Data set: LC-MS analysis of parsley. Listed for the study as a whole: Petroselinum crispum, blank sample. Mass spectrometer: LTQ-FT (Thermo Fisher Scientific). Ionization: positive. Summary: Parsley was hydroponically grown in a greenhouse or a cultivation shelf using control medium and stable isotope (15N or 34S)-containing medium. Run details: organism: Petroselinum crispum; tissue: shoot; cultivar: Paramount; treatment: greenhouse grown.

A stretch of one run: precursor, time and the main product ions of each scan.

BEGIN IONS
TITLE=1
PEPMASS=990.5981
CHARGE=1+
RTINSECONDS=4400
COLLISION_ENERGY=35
336.0783 28
415.2854 45
439.1148 20
590.1416 23
681.1535 19
705.3309 15
707.5656 19
709.2548 47
739.4568 35
747.7915 29
827.8431 59
828.4958 100
906.6702 17
910.7610 53
915.9001 9
972.5305 9
END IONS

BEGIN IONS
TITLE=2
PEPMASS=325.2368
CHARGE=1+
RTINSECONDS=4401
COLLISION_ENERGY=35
121.1234 2
122.0194 2
135.0910 3
136.0433 5
146.0895 2
149.0735 2
150.1295 2
152.0471 2
206.1110 4
215.1024 14
216.1236 49
233.0881 20
234.1522 100
236.1391 5
251.0399 2
252.1719 11
269.1448 6
270.2065 9
290.2302 3
308.1879 62
309.2657 5
END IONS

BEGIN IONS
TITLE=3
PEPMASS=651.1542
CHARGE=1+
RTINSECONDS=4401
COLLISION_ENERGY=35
271.0468 100
403.1287 3
433.1526 5
453.2767 2
475.2073 4
519.0909 66
565.0931 5
END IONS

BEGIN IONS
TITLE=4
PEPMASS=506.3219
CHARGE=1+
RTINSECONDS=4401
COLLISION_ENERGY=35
234.2550 3
253.0678 15
254.1768 23
263.1154 100
263.7447 11
301.1560 2
302.1373 10
307.3846 4
308.2871 2
326.8417 4
375.8939 2
390.3526 3
410.2932 2
425.2100 10
425.8744 4
471.2271 12
476.8721 3
488.4085 13
489.1761 2
497.3432 6
END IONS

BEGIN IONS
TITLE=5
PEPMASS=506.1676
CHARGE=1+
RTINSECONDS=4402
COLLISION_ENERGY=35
235.2109 2
253.1772 11
254.1289 2
263.0947 100
263.7801 12
275.1516 2
276.1619 3
301.3640 6
302.1345 6
307.3297 4
325.3764 2
327.2622 2
425.3211 2
432.0419 3
462.3740 4
469.8694 5
486.9734 4
497.3940 2
END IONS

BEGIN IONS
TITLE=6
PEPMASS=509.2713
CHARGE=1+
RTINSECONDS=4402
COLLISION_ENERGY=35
185.0935 20
203.0166 97
251.2182 5
258.9421 100
260.1310 5
263.2284 7
281.1218 5
323.1206 7
337.2109 7
345.1814 7
347.2355 61
348.2225 8
363.1994 5
366.9566 5
435.3157 12
449.5050 6
451.4327 10
453.4041 18
463.2216 5
477.2110 5
490.6678 10
491.3672 46
END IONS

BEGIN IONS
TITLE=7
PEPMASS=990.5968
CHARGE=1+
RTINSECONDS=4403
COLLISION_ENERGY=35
430.2635 19
440.3004 17
475.9865 14
486.4329 17
489.4795 17
591.5068 37
640.6158 20
699.2429 12
738.5968 35
740.8785 22
752.6008 28
810.1140 46
824.3826 13
828.6045 100
833.4613 25
844.5074 9
856.0708 10
931.5306 7
944.3572 35
960.1697 12
971.9581 13
END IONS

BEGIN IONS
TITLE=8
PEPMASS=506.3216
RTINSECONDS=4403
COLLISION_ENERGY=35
207.9613 4
253.0986 41
254.1606 33
263.0939 100
263.7964 26
289.2470 3
301.1525 6
302.1320 7
305.3078 3
307.3156 8
372.4545 3
375.2131 3
381.7394 5
390.7831 6
410.0107 4
425.1544 13
425.7572 16
470.2891 3
471.3243 7
476.1624 3
488.1111 14
497.4310 5
END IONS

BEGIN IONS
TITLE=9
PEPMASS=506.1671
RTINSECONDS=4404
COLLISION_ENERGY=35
215.1920 5
253.2248 20
254.0198 20
263.1320 100
263.9117 5
275.1428 4
289.3441 5
293.1517 3
301.2433 12
302.0819 10
307.3029 7
344.6884 5
381.1918 3
390.2240 3
398.2050 10
416.2370 3
425.2533 10
469.3167 4
470.4129 7
471.3753 7
488.4093 12
498.0313 4
END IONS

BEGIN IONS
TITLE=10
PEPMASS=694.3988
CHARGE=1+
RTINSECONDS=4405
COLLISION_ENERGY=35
238.2307 10
261.0338 29
335.2604 13
353.3556 100
387.3405 9
442.1175 8
459.9626 7
481.3994 8
497.1080 35
510.1240 8
513.5032 9
514.5880 29
515.2521 15
522.3535 8
591.4736 7
635.2819 10
641.7990 7
643.0959 9
648.5815 9
659.1397 18
675.5045 9
676.5310 59
END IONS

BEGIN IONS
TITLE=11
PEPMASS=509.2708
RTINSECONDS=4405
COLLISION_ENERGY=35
185.1979 15
203.0589 80
204.0005 8
225.1125 6
259.1075 66
264.1507 7
295.3158 5
329.2655 14
347.1859 100
347.9506 6
349.0013 7
387.4072 6
401.3207 7
413.3214 5
421.2153 20
427.3751 7
435.2057 5
449.2022 21
451.3842 11
453.1362 8
465.0604 6
491.2747 54
END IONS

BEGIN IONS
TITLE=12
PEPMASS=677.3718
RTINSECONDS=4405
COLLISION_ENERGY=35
253.2580 44
271.2279 79
311.1940 45
312.0609 22
349.9371 22
375.2516 31
389.3708 50
424.2598 24
427.1475 39
447.2695 26
455.0914 31
515.3934 100
517.5926 21
519.3432 30
521.2313 27
543.0358 44
559.5984 43
575.1971 32
603.2875 38
631.3033 26
644.2197 21
659.3475 72
END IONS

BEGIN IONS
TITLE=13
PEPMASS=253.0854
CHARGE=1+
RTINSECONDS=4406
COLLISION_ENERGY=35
129.0679 14
129.9500 26
131.0249 5
150.9950 85
151.9670 100
153.0402 95
167.1523 5
167.8986 5
169.0679 5
184.1578 7
186.1049 5
187.1200 6
195.0478 4
199.1470 10
225.1568 7
226.0441 11
227.0061 21
228.2163 4
237.1398 22
239.1429 26
240.1655 32
241.0721 4
END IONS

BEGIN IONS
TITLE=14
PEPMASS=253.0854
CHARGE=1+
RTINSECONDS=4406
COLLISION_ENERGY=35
103.1210 5
128.9779 10
130.0179 17
131.0134 8
151.0161 69
151.9254 100
152.9744 94
167.1726 3
168.0466 5
169.1438 10
178.9760 4
180.0119 5
184.1575 6
197.0935 5
199.2525 5
225.1147 4
226.1452 10
227.1797 17
237.0981 10
238.1492 3
239.2146 15
240.1230 41
END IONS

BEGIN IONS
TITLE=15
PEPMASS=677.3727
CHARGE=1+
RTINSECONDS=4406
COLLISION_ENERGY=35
255.2473 18
271.2014 20
337.1370 20
373.3734 19
379.2424 19
403.3949 19
412.0057 52
425.2369 18
429.2299 32
443.2543 21
471.1322 21
513.1064 51
515.4363 25
543.4095 31
547.4539 65
597.5421 21
601.2597 27
617.2550 100
627.0438 22
640.9075 52
645.2770 50
659.5565 94
END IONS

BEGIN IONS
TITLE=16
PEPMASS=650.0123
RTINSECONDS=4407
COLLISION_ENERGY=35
270.9985 16
308.1302 6
351.4316 6
376.8058 6
398.0013 100
405.3079 8
407.3304 6
422.3771 5
469.3416 6
475.3340 5
487.4014 11
524.1619 17
535.1895 5
573.3593 12
586.1642 7
589.2057 6
591.5292 6
596.0049 5
603.5743 9
631.2475 22
631.9782 15
632.8570 8
END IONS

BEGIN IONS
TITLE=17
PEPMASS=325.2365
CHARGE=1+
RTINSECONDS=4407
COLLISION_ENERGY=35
121.9749 3
132.0338 2
135.1048 3
136.0785 3
138.0758 2
148.0432 3
149.0618 3
150.0509 4
188.2132 2
206.1960 4
215.1691 13
216.2181 43
218.1129 2
233.1141 23
234.2477 100
235.9799 3
252.1897 10
269.1913 8
270.2101 8
281.1789 2
308.1803 65
309.1754 4
END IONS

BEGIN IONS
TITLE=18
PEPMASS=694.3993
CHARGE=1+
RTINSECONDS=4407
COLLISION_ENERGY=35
348.6569 35
351.1088 20
353.2150 73
354.4120 65
401.1870 30
417.3215 15
440.1582 15
445.7787 17
451.8110 23
463.3099 15
480.3658 20
481.2294 36
489.7541 15
561.3838 16
599.7596 17
609.4728 38
615.4920 23
635.5798 36
660.1803 30
677.2610 100
678.1995 46
683.1468 16
END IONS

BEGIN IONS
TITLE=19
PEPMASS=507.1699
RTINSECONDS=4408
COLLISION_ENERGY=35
210.0237 10
221.0291 9
253.0371 27
254.1409 31
255.1612 21
263.2588 100
302.2137 13
308.3559 16
344.6918 10
349.1831 10
358.9608 8
375.1251 18
391.3029 9
419.3437 32
426.3100 26
433.1923 11
447.2770 29
449.4853 22
462.7222 10
471.7624 20
479.3923 12
489.1874 94
END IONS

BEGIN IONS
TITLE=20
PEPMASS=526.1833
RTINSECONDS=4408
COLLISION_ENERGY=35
277.2415 36
295.9374 24
358.2297 18
363.0167 39
369.4420 14
383.2396 14
398.2293 18
399.4650 65
400.3125 93
410.7275 56
426.2982 14
439.8698 39
449.3644 21
454.4440 14
467.5126 35
468.3735 24
479.5666 31
481.8282 45
494.4142 32
495.3351 31
507.5065 74
508.5129 100
END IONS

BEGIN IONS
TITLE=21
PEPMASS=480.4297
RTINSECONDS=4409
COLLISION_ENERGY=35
185.1435 14
198.0769 27
209.0712 24
271.2651 16
275.0842 18
295.1392 21
323.1300 13
337.1263 42
357.6885 13
393.3352 21
407.0675 18
410.9872 13
422.3139 31
423.1577 100
427.4183 21
436.3851 17
437.0502 27
444.4327 16
445.3291 13
452.5190 27
462.2826 67
463.2946 25
END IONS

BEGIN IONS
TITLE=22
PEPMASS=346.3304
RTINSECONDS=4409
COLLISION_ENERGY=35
121.9648 8
284.2615 2
298.3011 100
328.3466 41
END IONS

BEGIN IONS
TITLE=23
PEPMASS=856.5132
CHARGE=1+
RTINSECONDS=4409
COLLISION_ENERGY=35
279.0929 16
323.1031 16
353.1141 56
392.8214 16
411.2692 7
471.2915 11
505.4703 9
517.6883 10
528.0725 9
600.4971 10
604.2831 71
605.0920 100
612.2427 11
651.4498 18
665.9838 18
693.4778 11
694.2017 23
756.4360 8
776.6116 11
787.4617 8
812.2073 14
813.1973 12
END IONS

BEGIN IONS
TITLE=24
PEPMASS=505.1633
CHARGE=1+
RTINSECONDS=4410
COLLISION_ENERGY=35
253.1537 62
254.1459 100
255.1961 35
263.7565 54
281.1859 14
307.1603 19
325.2275 13
327.1750 14
335.3189 17
349.1881 40
379.3826 14
399.2417 33
411.4824 31
419.2267 31
421.1764 14
427.7432 17
442.9674 17
447.4932 40
449.1344 28
461.1971 23
474.6811 15
489.3789 56
END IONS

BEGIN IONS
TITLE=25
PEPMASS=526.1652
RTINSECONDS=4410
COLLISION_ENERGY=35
195.0606 6
253.0013 6
271.3297 7
327.2379 11
358.3225 11
390.1397 7
398.8324 27
399.8480 100
400.7678 17
407.1472 6
410.3542 13
413.4521 7
421.3591 6
422.9830 19
437.6942 13
464.3033 7
467.2133 19
468.2402 11
496.3501 6
507.4089 30
508.4427 43
514.4622 15
END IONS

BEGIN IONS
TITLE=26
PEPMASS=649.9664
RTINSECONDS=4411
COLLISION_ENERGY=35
271.1625 7
308.0334 8
321.2980 3
325.2308 2
352.1605 11
387.1422 3
397.9440 100
475.5028 2
524.1989 24
561.0916 3
576.3410 4
589.4579 3
591.5792 3
603.8792 10
621.7394 4
631.3400 10
632.6859 4
END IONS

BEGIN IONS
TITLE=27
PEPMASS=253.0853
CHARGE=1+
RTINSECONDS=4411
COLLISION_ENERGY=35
129.0552 8
151.0299 100
151.8960 6
167.1214 6
168.9906 3
179.0995 2
185.1714 5
197.1200 5
225.0441 4
238.1930 12
239.1729 6
END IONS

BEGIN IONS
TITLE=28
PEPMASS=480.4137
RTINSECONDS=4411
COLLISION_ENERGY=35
224.7681 21
297.1415 13
305.0525 8
307.3215 19
316.3864 8
345.9778 9
353.7206 24
367.3754 9
377.7740 28
419.7218 14
421.1251 12
423.0059 100
431.2195 8
434.7155 11
436.7568 21
437.3921 28
439.3038 14
445.0780 40
451.3029 10
462.3541 48
463.1980 26
465.5540 32
END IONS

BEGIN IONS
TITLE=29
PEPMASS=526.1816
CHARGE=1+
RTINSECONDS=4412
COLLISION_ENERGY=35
192.9052 8
281.1016 17
291.3377 18
324.2996 17
327.0573 23
363.4158 13
392.0703 8
398.7354 45
399.8574 100
405.4150 11
411.2568 10
424.4821 8
436.0605 10
466.5214 18
467.8533 13
468.5566 7
482.2443 17
485.0223 8
489.5606 20
490.3793 33
507.7077 39
508.5219 46
END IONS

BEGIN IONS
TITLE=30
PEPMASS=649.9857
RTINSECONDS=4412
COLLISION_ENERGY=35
271.1112 11
308.0311 6
352.0980 14
397.4774 7
398.0809 100
407.1424 3
475.2817 2
524.1464 39
533.3737 3
583.4000 2
589.7889 2
591.3339 4
603.8851 14
605.2803 2
614.1354 4
621.4904 2
631.1156 3
END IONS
